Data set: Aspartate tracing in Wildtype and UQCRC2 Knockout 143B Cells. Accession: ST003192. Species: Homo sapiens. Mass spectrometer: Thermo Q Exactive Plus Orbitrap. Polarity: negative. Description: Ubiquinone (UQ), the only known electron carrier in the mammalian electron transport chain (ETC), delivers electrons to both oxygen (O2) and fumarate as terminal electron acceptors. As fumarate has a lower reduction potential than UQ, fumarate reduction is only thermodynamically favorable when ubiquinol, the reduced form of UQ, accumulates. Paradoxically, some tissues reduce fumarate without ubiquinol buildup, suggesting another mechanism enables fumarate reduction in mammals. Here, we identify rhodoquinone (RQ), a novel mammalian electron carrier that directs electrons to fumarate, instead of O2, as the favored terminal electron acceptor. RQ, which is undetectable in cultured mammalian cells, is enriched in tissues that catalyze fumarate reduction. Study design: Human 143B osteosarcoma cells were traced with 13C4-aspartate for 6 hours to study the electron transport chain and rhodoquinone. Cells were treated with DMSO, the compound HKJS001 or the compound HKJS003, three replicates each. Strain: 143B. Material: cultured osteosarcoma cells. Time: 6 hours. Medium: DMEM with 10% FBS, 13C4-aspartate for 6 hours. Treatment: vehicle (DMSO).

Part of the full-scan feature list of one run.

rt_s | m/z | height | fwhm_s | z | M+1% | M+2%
628 | 303.083 | 1.9e6 | 13 | 1 | 13 | 2
628 | 285.072 | 1.3e6 | 13 | 1 | 12 | 2
628 | 401.060 | 4.1e5 | 15 | 1 | 16 | 6
629 | 143.106 | 1.4e6 | 68 | - | - | -
629 | 123.044 | 1.0e6 | 25 | - | - | -
629 | 132.029 | 4.2e5 | 13 | - | - | -
629 | 175.035 | 3.2e5 | 15 | 1 | 6 | -
629 | 91.021 | 2.8e5 | 52 | - | - | -
632 | 275.088 | 4.6e5 | 13 | - | - | -
633 | 116.927 | 6.7e5 | 20 | - | - | -
635 | 93.033 | 3.4e6 | 41 | - | - | -
635 | 78.958 | 1.9e6 | 9 | - | - | -
635 | 241.011 | 3.4e5 | 15 | 1 | 8 | -
635 | 129.054 | 3.0e5 | 41 | - | - | -
640 | 166.053 | 5.6e5 | 7 | - | - | -
640 | 123.901 | 2.9e5 | 77 | - | - | -
646 | 91.021 | 2.7e5 | 19 | - | - | -
646 | 149.008 | 2.4e5 | 17 | - | - | -
649 | 89.023 | 3.9e5 | 25 | - | - | -
651 | 106.040 | 6.8e5 | 15 | - | - | -
652 | 611.144 | 3.1e6 | 13 | 1 | 26 | 10
652 | 305.068 | 3.8e5 | 15 | 2 | 24 | -
652 | 121.039 | 2.8e5 | 35 | - | - | -
654 | 667.064 | 3.0e5 | 15 | - | - | -
656 | 166.053 | 5.7e5 | 15 | - | - | -
656 | 275.088 | 2.2e5 | 12 | 1 | 10 | -
658 | 96.959 | 3.4e5 | 7 | - | - | -
661 | 94.979 | 1.1e6 | 60 | - | - | -
662 | 166.053 | 5.5e5 | 12 | - | - | -
662 | 274.872 | 2.2e5 | 61 | - | - | -
663 | 261.072 | 3.4e5 | 14 | 1 | 14 | 2
664 | 116.927 | 1.4e6 | 31 | - | - | -
664 | 247.057 | 5.6e5 | 13 | - | - | -
664 | 229.046 | 3.7e5 | 14 | - | - | -
667 | 106.040 | 8.7e5 | 6 | - | - | -
667 | 482.961 | 8.5e5 | 19 | 1 | 11 | 5
667 | 107.035 | 3.0e5 | 16 | - | - | -
667 | 91.021 | 2.8e5 | 19 | - | - | -
668 | 89.023 | 3.8e5 | 9 | - | - | -
672 | 94.979 | 1.1e6 | 12 | - | - | -
672 | 76.969 | 4.1e5 | 10 | - | - | -
672 | 85.028 | 2.8e5 | 9 | - | - | -
675 | 93.033 | 3.3e6 | 31 | - | - | -
675 | 96.959 | 2.6e6 | 12 | - | - | -
675 | 121.028 | 1.0e6 | 224 | - | - | -
676 | 338.988 | 2.2e6 | 24 | - | - | -
677 | 123.044 | 1.0e6 | 85 | - | - | -
677 | 121.039 | 3.1e5 | 83 | - | - | -
677 | 129.054 | 3.1e5 | 23 | - | - | -
677 | 194.926 | 2.3e5 | 13 | - | - | -
678 | 173.008 | 8.5e5 | 17 | 1 | 8 | -
678 | 129.018 | 7.1e5 | 12 | - | - | -
678 | 85.028 | 3.6e5 | 7 | - | - | -
680 | 143.070 | 3.2e5 | 23 | - | - | -
681 | 76.969 | 3.9e5 | 10 | - | - | -
681 | 123.901 | 2.3e5 | 25 | - | - | -
683 | 191.019 | 7.2e6 | 41 | 1 | 8 | 1
683 | 111.007 | 1.1e6 | 25 | - | - | -
683 | 94.979 | 1.0e6 | 7 | - | - | -
683 | 195.032 | 7.5e5 | 38 | - | - | -
683 | 91.021 | 3.0e5 | 23 | - | - | -
684 | 129.018 | 6.9e5 | 9 | - | - | -
684 | 133.013 | 2.3e5 | 42 | - | - | -
686 | 106.040 | 7.7e5 | 6 | - | - | -
686 | 107.035 | 3.9e5 | 6 | - | - | -
687 | 175.024 | 3.0e5 | 16 | - | - | -
694 | 89.023 | 3.2e5 | 6 | - | - | -
696 | 78.958 | 8.6e5 | 6 | - | - | -
700 | 76.969 | 4.2e5 | 19 | - | - | -
702 | 78.958 | 7.8e5 | 10 | - | - | -
702 | 134.893 | 6.0e5 | 47 | - | - | -
706 | 106.040 | 7.6e5 | 6 | - | - | -
706 | 143.070 | 3.2e5 | 80 | - | - | -
709 | 117.018 | 9.4e5 | 16 | 1 | 4 | -
709 | 128.034 | 4.1e5 | 60 | - | - | -
710 | 93.033 | 3.1e6 | 19 | - | - | -
710 | 129.054 | 3.2e5 | 25 | 1 | 6 | -
710 | 116.070 | 2.5e5 | 22 | - | - | -
710 | 115.039 | 2.4e5 | 57 | - | - | -
710 | 101.023 | 2.3e5 | 22 | - | - | -
713 | 134.893 | 6.1e5 | 7 | - | - | -
716 | 76.969 | 3.8e5 | 6 | - | - | -
718 | 78.958 | 7.0e5 | 16 | - | - | -
721 | 106.040 | 5.9e5 | 9 | - | - | -
721 | 76.969 | 3.7e5 | 7 | - | - | -
722 | 89.023 | 3.5e5 | 7 | - | - | -
724 | 166.053 | 6.9e5 | 55 | - | - | -
725 | 117.927 | 3.9e5 | 44 | - | - | -
726 | 111.007 | 2.3e5 | 38 | - | - | -
728 | 89.023 | 3.2e5 | 6 | - | - | -
732 | 106.040 | 8.2e5 | 9 | - | - | -
734 | 76.969 | 4.1e5 | 10 | - | - | -
735 | 116.070 | 2.6e5 | 35 | 1 | 7 | -
737 | 78.958 | 6.6e5 | 9 | - | - | -
738 | 93.033 | 3.0e6 | 6 | - | - | -
738 | 117.927 | 4.4e5 | 13 | - | - | -
745 | 78.958 | 5.9e5 | 9 | - | - | -
747 | 106.040 | 5.2e5 | 6 | - | - | -
747 | 89.023 | 3.3e5 | 6 | - | - | -
748 | 238.870 | 2.6e5 | 67 | - | - | -
